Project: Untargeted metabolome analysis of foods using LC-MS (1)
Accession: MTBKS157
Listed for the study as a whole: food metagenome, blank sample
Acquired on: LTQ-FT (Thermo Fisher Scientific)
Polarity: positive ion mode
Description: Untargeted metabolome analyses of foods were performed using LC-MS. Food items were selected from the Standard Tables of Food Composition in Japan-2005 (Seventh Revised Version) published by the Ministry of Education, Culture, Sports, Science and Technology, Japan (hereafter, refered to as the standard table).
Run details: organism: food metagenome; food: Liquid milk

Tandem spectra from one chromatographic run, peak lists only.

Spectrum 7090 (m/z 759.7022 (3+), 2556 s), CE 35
m/e | Abund
----- | -----
705.489 | 14
708.829 | 53
714.825 | 77
720.771 | 31
741.832 | 28
747.723 | 46
777.959 | 13
786.829 | 13
900.519 | 12
1036.139 | 17
1062.502 | 12
1071.633 | 100
1080.733 | 72
1911.079 | 57
1922.128 | 22
1955.752 | 14
1976.042 | 11
1989.713 | 18

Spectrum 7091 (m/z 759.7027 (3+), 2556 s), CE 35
m/e | Abund
----- | -----
708.667 | 65
714.721 | 62
720.761 | 38
737.485 | 17
741.721 | 31
747.694 | 17
777.832 | 15
786.780 | 16
822.327 | 15
950.921 | 31
1036.016 | 22
1071.457 | 100
1080.443 | 71
1911.918 | 17
1963.278 | 14
1971.137 | 21
1984.490 | 17
1986.875 | 39

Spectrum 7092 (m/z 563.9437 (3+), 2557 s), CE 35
m/e | Abund
----- | -----
188.070 | 5
205.159 | 5
415.190 | 13
444.057 | 5
484.686 | 5
509.051 | 6
523.360 | 6
540.713 | 9
546.699 | 7
609.432 | 3
629.300 | 5
638.473 | 36
688.124 | 3
734.279 | 4
735.069 | 4
743.384 | 100
814.477 | 3
928.904 | 4

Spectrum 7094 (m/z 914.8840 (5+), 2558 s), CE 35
m/e | Abund
----- | -----
897.264 | 4
968.602 | 7
1044.049 | 4
1059.927 | 4
1064.195 | 6
1068.727 | 100
1069.492 | 6
1846.213 | 4
1923.443 | 4
1937.813 | 6
1957.571 | 23
1959.657 | 3
1963.945 | 4
1964.636 | 8
1979.785 | 5
1984.494 | 3
1990.682 | 8
1999.937 | 9

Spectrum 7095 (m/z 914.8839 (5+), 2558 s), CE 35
m/e | Abund
----- | -----
897.377 | 4
968.797 | 6
1044.121 | 4
1060.104 | 3
1064.399 | 4
1068.874 | 100
1070.064 | 3
1912.761 | 6
1960.801 | 2
1974.540 | 4
1991.236 | 3

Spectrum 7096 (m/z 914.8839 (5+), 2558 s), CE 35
m/e | Abund
----- | -----
761.831 | 19
854.441 | 21
870.996 | 27
899.053 | 34
968.722 | 21
1022.896 | 19
1025.021 | 26
1052.474 | 35
1060.081 | 27
1068.713 | 100
1124.504 | 17
1847.142 | 87
1931.402 | 34
1965.092 | 19
1970.713 | 27
1972.412 | 18
1973.219 | 57
1989.553 | 79

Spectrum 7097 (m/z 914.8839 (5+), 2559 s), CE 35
m/e | Abund
----- | -----
897.372 | 4
968.787 | 5
1044.139 | 6
1060.008 | 2
1064.453 | 3
1068.953 | 100
1979.219 | 3

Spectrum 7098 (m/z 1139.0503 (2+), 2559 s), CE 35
m/e | Abund
----- | -----
705.314 | 11
1036.548 | 12
1063.053 | 12
1071.504 | 14
1072.135 | 40
1080.475 | 15
1081.152 | 14
1121.466 | 32
1543.799 | 16
1572.581 | 16
1573.658 | 14
1785.883 | 16
1957.289 | 20
1957.999 | 15
1977.902 | 16
1987.999 | 33
1992.561 | 28
1995.010 | 100

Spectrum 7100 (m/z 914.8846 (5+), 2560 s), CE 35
m/e | Abund
----- | -----
855.465 | 2
874.760 | 4
897.314 | 5
968.752 | 7
1044.035 | 7
1059.746 | 5
1064.377 | 5
1068.819 | 100
1924.317 | 4
1929.057 | 3
1930.636 | 5
1947.446 | 13
1964.806 | 2
1967.772 | 2
1968.993 | 28
1987.583 | 4
1995.241 | 3

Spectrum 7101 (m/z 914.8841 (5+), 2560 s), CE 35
m/e | Abund
----- | -----
897.270 | 5
968.904 | 6
1044.093 | 7
1059.975 | 3
1064.436 | 3
1068.918 | 100
1071.153 | 2
1363.351 | 2
1904.928 | 4
1976.976 | 2
1985.490 | 3
1997.411 | 5

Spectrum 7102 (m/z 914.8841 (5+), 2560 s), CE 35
m/e | Abund
----- | -----
1059.962 | 2
1900.700 | 3
1935.023 | 16
1941.442 | 3
1955.303 | 5
1960.532 | 6
1964.371 | 7
1971.783 | 3
1978.705 | 6
1982.012 | 100
1983.951 | 40
1985.392 | 41
1986.578 | 8
1988.103 | 3
1989.090 | 6
1992.759 | 25
1995.873 | 29
1996.957 | 4

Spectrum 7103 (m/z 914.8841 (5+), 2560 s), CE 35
m/e | Abund
----- | -----
897.357 | 3
968.925 | 6
1044.145 | 5
1060.000 | 3
1064.289 | 3
1068.988 | 100
1966.705 | 2
1975.734 | 5
1997.609 | 5

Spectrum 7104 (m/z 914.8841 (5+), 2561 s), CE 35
m/e | Abund
----- | -----
897.323 | 4
968.876 | 6
1044.213 | 6
1060.047 | 4
1064.467 | 4
1069.007 | 100
1070.036 | 3
1070.997 | 2
1920.953 | 2
1947.768 | 2
1993.927 | 3

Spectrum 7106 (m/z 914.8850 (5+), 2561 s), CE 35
m/e | Abund
----- | -----
897.228 | 9
968.763 | 7
1044.026 | 6
1059.934 | 8
1064.317 | 7
1068.755 | 100
1904.703 | 7
1920.054 | 55
1940.148 | 26
1949.575 | 30
1950.829 | 21
1959.583 | 11
1970.962 | 9
1982.376 | 16
1983.760 | 7
1987.236 | 8
1989.523 | 13
1993.257 | 16

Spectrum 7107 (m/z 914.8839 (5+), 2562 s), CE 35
m/e | Abund
----- | -----
897.109 | 2
968.723 | 8
1044.112 | 3
1064.447 | 4
1068.880 | 100
1070.323 | 3
1913.785 | 2
1942.355 | 4
1958.237 | 12
1961.656 | 4
1972.741 | 11
1999.262 | 6

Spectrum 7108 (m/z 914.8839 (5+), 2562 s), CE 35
m/e | Abund
----- | -----
896.947 | 10
1059.695 | 17
1068.639 | 100
1817.154 | 57
1870.998 | 13
1909.902 | 28
1932.412 | 11
1942.077 | 6
1943.984 | 13
1944.890 | 8
1965.446 | 19
1980.517 | 24
1986.002 | 8
1988.533 | 30
1992.542 | 9
1995.519 | 52
1996.122 | 47
1997.817 | 14

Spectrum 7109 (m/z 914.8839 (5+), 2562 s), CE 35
m/e | Abund
----- | -----
897.363 | 3
968.847 | 7
1044.210 | 4
1064.465 | 3
1068.968 | 100
1070.294 | 2

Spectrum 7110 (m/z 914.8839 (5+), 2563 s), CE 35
m/e | Abund
----- | -----
897.579 | 5
968.965 | 5
1044.611 | 3
1060.013 | 2
1064.483 | 2
1069.061 | 100
1979.670 | 4
1984.510 | 5

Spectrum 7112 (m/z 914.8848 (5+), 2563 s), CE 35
m/e | Abund
----- | -----
897.425 | 5
968.991 | 6
1044.309 | 5
1060.074 | 2
1064.551 | 3
1069.003 | 100
1070.168 | 5
1960.042 | 3
1988.091 | 4

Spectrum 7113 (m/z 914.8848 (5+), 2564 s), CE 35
m/e | Abund
----- | -----
1068.679 | 33
1898.949 | 17
1906.188 | 53
1921.953 | 42
1926.166 | 43
1951.271 | 100
1965.774 | 29
1967.973 | 37
1969.831 | 21
1974.988 | 20
1976.774 | 28
1978.293 | 20
1989.073 | 95
1989.966 | 26
1993.675 | 25
1994.300 | 20
1995.109 | 28
1998.875 | 17

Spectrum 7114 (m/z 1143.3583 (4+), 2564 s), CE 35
m/e | Abund
----- | -----
930.069 | 5
930.738 | 5
1001.206 | 5
1035.068 | 6
1064.410 | 6
1065.596 | 5
1069.072 | 8
1079.831 | 31
1080.755 | 5
1121.541 | 6
1207.394 | 34
1208.272 | 5
1221.395 | 6
1287.399 | 16
1391.024 | 6
1391.813 | 5
1424.891 | 100
1989.780 | 6

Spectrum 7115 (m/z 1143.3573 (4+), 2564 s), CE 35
m/e | Abund
----- | -----
930.356 | 8
1059.963 | 8
1064.418 | 8
1068.983 | 11
1079.883 | 36
1080.763 | 7
1121.479 | 11
1207.184 | 19
1207.931 | 29
1221.199 | 6
1287.488 | 10
1391.456 | 9
1424.350 | 7
1425.083 | 100
1903.708 | 17
1985.706 | 6
1991.148 | 7
1997.679 | 12

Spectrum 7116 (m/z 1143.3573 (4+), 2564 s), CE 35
m/e | Abund
----- | -----
930.173 | 8
1001.266 | 5
1040.661 | 6
1059.871 | 5
1064.241 | 10
1065.689 | 5
1068.831 | 11
1079.834 | 36
1121.588 | 6
1207.104 | 29
1207.883 | 16
1287.394 | 15
1391.844 | 10
1424.691 | 100
1893.413 | 7
1934.023 | 11
1986.099 | 14
1999.317 | 16

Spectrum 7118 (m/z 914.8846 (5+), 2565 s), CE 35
m/e | Abund
----- | -----
1059.685 | 17
1881.786 | 16
1904.773 | 39
1934.770 | 33
1937.543 | 57
1945.193 | 28
1954.678 | 39
1959.564 | 69
1969.134 | 24
1972.477 | 47
1976.692 | 31
1979.938 | 21
1982.529 | 24
1984.348 | 17
1988.881 | 51
1996.043 | 47
1997.401 | 100
1999.346 | 36

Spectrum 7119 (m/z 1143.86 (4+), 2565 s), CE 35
m/e | Abund
----- | -----
930.258 | 7
1001.286 | 6
1059.822 | 8
1064.482 | 6
1065.897 | 6
1068.886 | 13
1079.584 | 19
1080.342 | 21
1121.350 | 9
1207.213 | 30
1207.934 | 22
1220.966 | 7
1287.442 | 18
1424.897 | 100
1957.349 | 13
1964.094 | 17
1981.945 | 6
1999.516 | 8

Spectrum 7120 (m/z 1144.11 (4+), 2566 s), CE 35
m/e | Abund
----- | -----
930.297 | 6
1059.885 | 7
1064.442 | 6
1065.830 | 7
1069.032 | 7
1079.594 | 18
1080.235 | 22
1080.933 | 5
1121.672 | 11
1207.428 | 37
1208.284 | 9
1287.571 | 10
1391.705 | 5
1425.065 | 100
1976.345 | 5
1992.057 | 8
1996.904 | 6
1997.809 | 6

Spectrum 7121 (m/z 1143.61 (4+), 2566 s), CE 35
m/e | Abund
----- | -----
1001.230 | 9
1064.182 | 7
1069.010 | 9
1079.737 | 42
1121.387 | 6
1207.342 | 54
1221.470 | 6
1287.253 | 17
1391.613 | 10
1424.774 | 100
1859.201 | 7
1942.724 | 7
1952.670 | 8
1960.532 | 7
1977.849 | 7
1979.067 | 28
1982.343 | 18
1999.005 | 19

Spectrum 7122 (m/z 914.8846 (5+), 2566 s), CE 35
m/e | Abund
----- | -----
897.483 | 4
969.047 | 7
1044.560 | 4
1060.120 | 3
1064.719 | 3
1069.145 | 100
1070.490 | 2

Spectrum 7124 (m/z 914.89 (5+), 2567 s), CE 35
m/e | Abund
----- | -----
898.938 | 12
1836.834 | 14
1849.691 | 17
1919.281 | 14
1923.345 | 22
1939.966 | 25
1948.646 | 19
1964.288 | 24
1978.874 | 31
1984.007 | 16
1989.862 | 67
1990.872 | 100
1992.008 | 16
1993.843 | 14
1994.931 | 12
1997.234 | 47
1998.722 | 30
1999.967 | 12

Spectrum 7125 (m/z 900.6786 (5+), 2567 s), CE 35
m/e | Abund
----- | -----
968.809 | 9
1060.073 | 11
1064.303 | 6
1068.821 | 100
1069.540 | 9
1897.500 | 9
1905.788 | 11
1916.084 | 8
1930.916 | 7
1953.875 | 5
1957.551 | 5
1968.443 | 8
1971.318 | 5
1974.684 | 7
1976.841 | 5
1992.264 | 7
1992.984 | 31
1998.122 | 14
